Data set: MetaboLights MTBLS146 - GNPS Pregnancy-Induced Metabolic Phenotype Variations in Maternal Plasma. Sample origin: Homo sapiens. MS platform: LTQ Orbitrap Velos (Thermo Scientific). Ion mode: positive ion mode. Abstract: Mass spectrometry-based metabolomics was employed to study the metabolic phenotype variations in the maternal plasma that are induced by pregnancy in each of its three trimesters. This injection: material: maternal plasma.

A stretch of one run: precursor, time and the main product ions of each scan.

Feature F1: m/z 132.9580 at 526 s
86.120  25; 87.082  23; 88.045  7; 89.007  100; 90.122  4; 97.067  3; 101.045  38; 105.146  11; 115.014  4

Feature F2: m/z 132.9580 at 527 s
87.054  24; 88.006  5; 88.972  100; 89.975  7; 91.129  4; 97.090  2; 100.996  39; 105.059  12; 115.156  4

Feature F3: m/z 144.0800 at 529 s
84.105  34; 98.123  64; 100.037  5; 101.052  17; 111.126  10; 112.078  100; 116.103  39; 117.115  42; 126.155  48; 127.125  20

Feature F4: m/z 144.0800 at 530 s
74.092  5; 74.917  2; 100.118  28; 101.124  42; 115.140  25; 116.157  87; 126.091  100; 128.062  12

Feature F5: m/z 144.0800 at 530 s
99.131  26; 101.118  18; 102.131  6; 111.028  7; 112.082  90; 115.118  16; 117.045  87; 127.147  100; 127.939  8; 142.173  3

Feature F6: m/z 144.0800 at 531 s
57.890  4; 74.102  4; 99.104  19; 101.132  30; 102.023  5; 111.088  7; 112.115  100; 115.092  11; 125.157  5; 128.156  29

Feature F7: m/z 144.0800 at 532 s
99.088  22; 100.024  19; 102.099  5; 102.901  11; 111.098  18; 112.150  91; 116.134  27; 126.083  37; 127.119  100

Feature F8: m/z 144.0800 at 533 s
100.077  2; 102.112  7; 103.066  8; 116.066  19; 117.040  100; 126.086  12; 127.126  34; 128.029  3; 130.149  7

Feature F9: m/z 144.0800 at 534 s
84.090  3; 99.094  26; 101.058  3; 108.970  4; 111.027  9; 112.079  13; 113.151  3; 117.110  100; 127.126  47

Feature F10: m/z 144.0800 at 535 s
98.106  61; 99.080  15; 101.078  15; 103.011  4; 108.078  8; 112.145  43; 116.077  42; 117.055  100; 118.149  19; 127.100  41

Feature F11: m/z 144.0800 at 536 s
85.083  11; 98.104  57; 99.138  46; 100.989  45; 109.064  5; 112.141  100; 117.160  47; 118.151  35; 126.114  47; 127.164  95

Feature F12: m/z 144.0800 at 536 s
74.039  4; 87.014  3; 99.070  26; 100.102  18; 102.072  4; 105.099  5; 115.114  3; 126.153  28; 127.149  100; 128.014  4

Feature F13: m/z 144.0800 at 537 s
84.120  41; 98.108  69; 99.067  34; 102.072  20; 112.025  75; 113.026  8; 116.150  28; 117.124  16; 126.126  25; 127.116  100

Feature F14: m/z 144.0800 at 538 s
72.068  8; 85.068  6; 99.101  36; 101.110  23; 112.099  100; 113.043  10; 115.038  8; 117.109  25; 126.098  36; 127.013  74

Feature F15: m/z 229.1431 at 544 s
83.116  3; 129.101  34; 145.126  2; 147.100  42; 183.131  3; 185.173  3; 187.122  4; 193.125  11; 197.094  6; 211.153  100

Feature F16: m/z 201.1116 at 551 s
111.089  25; 129.080  97; 147.138  8; 153.180  3; 155.078  5; 157.126  4; 169.083  6; 173.094  4; 183.072  100; 185.866  6

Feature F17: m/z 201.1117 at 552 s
101.051  5; 111.101  25; 129.091  91; 147.143  6; 155.109  4; 157.117  3; 169.133  6; 173.150  4; 183.128  100; 186.125  5

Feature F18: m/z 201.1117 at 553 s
101.061  4; 111.067  28; 129.044  90; 147.074  7; 155.093  4; 169.023  7; 170.979  4; 173.122  5; 183.100  100; 186.102  3

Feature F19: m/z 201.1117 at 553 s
101.074  3; 111.062  25; 129.068  86; 147.143  7; 155.060  6; 165.196  3; 169.023  8; 173.106  7; 183.096  100; 186.136  4

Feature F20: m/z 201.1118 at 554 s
101.132  5; 111.070  25; 129.087  89; 142.134  3; 145.157  6; 147.069  6; 155.074  4; 169.048  7; 173.072  4; 183.118  100

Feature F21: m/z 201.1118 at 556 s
111.106  24; 129.065  85; 142.119  6; 145.140  13; 147.138  6; 155.119  5; 159.151  5; 169.038  6; 173.114  4; 183.118  100

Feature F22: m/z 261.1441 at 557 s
148.028  3; 198.127  28; 215.169  4; 229.180  3; 243.206  32; 244.169  100

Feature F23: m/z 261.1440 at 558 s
130.172  5; 148.027  3; 198.070  27; 215.109  4; 217.052  2; 229.109  6; 243.174  33; 244.143  100

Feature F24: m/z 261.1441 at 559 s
130.135  5; 148.048  3; 149.035  2; 198.104  27; 215.105  5; 217.068  3; 225.160  2; 229.068  9; 243.186  37; 244.175  100

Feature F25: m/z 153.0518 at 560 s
81.055  4; 93.044  9; 107.137  14; 109.106  7; 111.131  14; 121.076  100; 123.110  4; 125.093  47; 135.077  88; 139.045  7

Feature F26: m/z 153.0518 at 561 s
83.070  6; 95.116  5; 97.100  7; 107.093  16; 111.078  20; 121.043  100; 123.039  5; 125.052  49; 135.057  85; 139.115  7

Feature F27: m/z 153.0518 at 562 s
93.099  7; 95.124  5; 109.072  9; 111.067  14; 121.056  100; 123.001  4; 125.084  45; 135.060  75; 136.019  3; 139.144  8

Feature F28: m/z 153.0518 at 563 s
93.097  14; 97.136  9; 107.112  16; 111.137  22; 121.077  100; 122.125  3; 125.118  44; 135.104  80; 136.141  4; 139.147  9

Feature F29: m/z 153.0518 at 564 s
83.095  6; 95.079  6; 107.092  17; 109.144  9; 111.078  18; 120.998  100; 125.064  48; 135.047  83; 136.100  5; 139.105  7

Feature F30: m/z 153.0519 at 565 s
93.085  11; 97.128  7; 107.111  15; 109.144  9; 111.100  22; 121.061  100; 123.158  4; 125.100  45; 135.086  83; 139.148  8

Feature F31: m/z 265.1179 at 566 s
136.169  7; 147.133  11; 219.185  10; 220.155  3; 223.088  3; 237.073  3; 247.284  100

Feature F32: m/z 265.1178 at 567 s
136.171  6; 147.159  12; 219.205  11; 220.179  2; 237.093  2; 247.262  100

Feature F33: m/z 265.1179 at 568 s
129.159  27; 136.117  6; 147.116  13; 219.142  10; 220.154  3; 221.069  2; 223.040  2; 237.050  2; 247.234  100

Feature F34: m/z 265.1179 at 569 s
130.119  100; 136.130  3; 147.103  8; 219.173  8; 223.071  3; 237.047  4; 247.207  73

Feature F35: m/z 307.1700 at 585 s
247.295  6; 248.099  14; 257.263  6; 261.082  9; 263.085  15; 275.135  100; 277.056  6; 279.135  6; 288.171  5; 289.225  33

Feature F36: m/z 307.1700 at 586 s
163.195  5; 237.077  6; 247.237  7; 248.120  11; 257.256  9; 261.230  6; 263.161  23; 275.159  100; 288.338  5; 289.269  31

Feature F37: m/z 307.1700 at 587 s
165.174  7; 237.182  6; 247.168  12; 248.150  12; 257.179  11; 261.119  11; 263.124  33; 274.341  9; 275.148  100; 289.255  41

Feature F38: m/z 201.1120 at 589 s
101.100  3; 111.117  27; 129.059  85; 147.087  7; 155.043  4; 157.131  3; 159.180  3; 169.054  10; 173.118  6; 183.107  100

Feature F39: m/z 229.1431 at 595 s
111.150  5; 129.103  35; 141.157  5; 147.122  42; 183.119  4; 187.159  4; 193.150  11; 197.101  6; 201.142  4; 211.164  100

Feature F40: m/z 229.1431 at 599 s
111.088  7; 129.101  38; 141.125  4; 147.066  47; 187.081  5; 193.126  13; 197.056  7; 201.079  5; 211.108  100; 211.773  5

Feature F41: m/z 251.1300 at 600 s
130.167  2; 158.063  7; 191.048  5; 205.028  7; 207.031  5; 209.048  4; 219.133  13; 223.036  100; 233.174  11

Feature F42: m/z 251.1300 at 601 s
130.039  3; 158.029  7; 191.015  4; 205.012  7; 206.069  2; 207.049  4; 209.071  3; 219.050  12; 223.050  100; 233.211  10

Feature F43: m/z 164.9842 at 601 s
121.084  4; 122.152  4; 123.093  4; 133.009  100; 135.043  10; 137.078  10; 147.070  15

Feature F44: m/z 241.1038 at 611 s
131.124  20; 181.114  15; 195.143  14; 205.179  15; 208.107  16; 209.076  100; 212.229  13; 213.088  42; 223.108  79; 226.191  13

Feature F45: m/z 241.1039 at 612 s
179.109  17; 181.133  44; 194.156  33; 195.091  29; 197.033  23; 209.125  93; 213.075  39; 222.120  56; 223.174  100; 225.238  16

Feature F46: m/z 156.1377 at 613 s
58.082  21; 100.130  19; 111.147  100; 114.120  44; 138.128  4; 139.101  15

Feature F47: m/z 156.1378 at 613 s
57.076  5; 58.074  20; 69.083  10; 72.104  4; 86.119  100; 100.080  18; 111.135  100; 114.075  41; 138.086  5; 139.109  15

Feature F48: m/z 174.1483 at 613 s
128.073  29; 129.009  22; 130.051  30; 132.059  14; 142.020  44; 146.107  21; 147.067  24; 156.148  100; 157.093  16; 159.197  13

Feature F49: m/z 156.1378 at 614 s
57.072  5; 58.057  21; 69.082  10; 86.092  100; 97.123  17; 100.097  19; 111.127  100; 114.107  44; 138.126  5; 139.118  17

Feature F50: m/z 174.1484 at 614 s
128.035  30; 128.961  19; 130.049  37; 132.166  20; 141.937  62; 143.088  16; 146.130  17; 147.096  60; 156.156  100; 157.083  22

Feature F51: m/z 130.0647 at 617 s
74.054  68; 84.097  100; 85.121  12; 86.049  9; 86.942  37; 88.114  12; 98.094  8; 99.085  7; 103.105  11; 113.022  19

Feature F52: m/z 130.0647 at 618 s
74.076  74; 84.107  100; 85.119  10; 86.034  14; 87.029  40; 98.110  12; 99.101  7; 101.130  8; 102.079  21; 112.122  26

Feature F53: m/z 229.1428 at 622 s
111.068  8; 129.102  44; 141.103  4; 147.060  49; 187.125  5; 193.112  10; 197.175  5; 201.096  5; 202.147  3; 211.131  100

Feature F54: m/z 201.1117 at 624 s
101.055  3; 111.036  23; 129.052  82; 145.178  4; 147.137  6; 155.085  3; 159.060  4; 169.156  4; 173.171  6; 183.107  100

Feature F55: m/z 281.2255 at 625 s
131.115  43; 155.116  40; 159.119  100; 169.093  65; 183.127  54; 197.091  39; 211.171  50; 225.178  64; 263.212  83; 266.277  92

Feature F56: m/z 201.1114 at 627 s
101.138  3; 111.018  25; 129.038  81; 145.085  6; 147.021  7; 159.115  6; 165.123  3; 169.126  5; 173.077  9; 183.055  100

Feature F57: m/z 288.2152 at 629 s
85.060  36; 127.147  14; 144.071  2; 229.165  100; 270.198  3

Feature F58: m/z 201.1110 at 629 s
111.076  22; 129.073  76; 145.155  5; 147.046  7; 157.171  3; 159.166  5; 165.166  4; 169.091  7; 173.143  8; 183.093  100

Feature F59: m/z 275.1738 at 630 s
98.102  11; 125.146  40; 126.101  100; 133.074  10; 143.133  7; 164.087  7; 169.110  9; 190.128  25; 243.179  4; 257.110  6

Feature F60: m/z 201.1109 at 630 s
111.102  26; 129.096  79; 147.169  6; 165.102  3; 169.158  9; 173.158  6; 183.153  100; 184.162  3
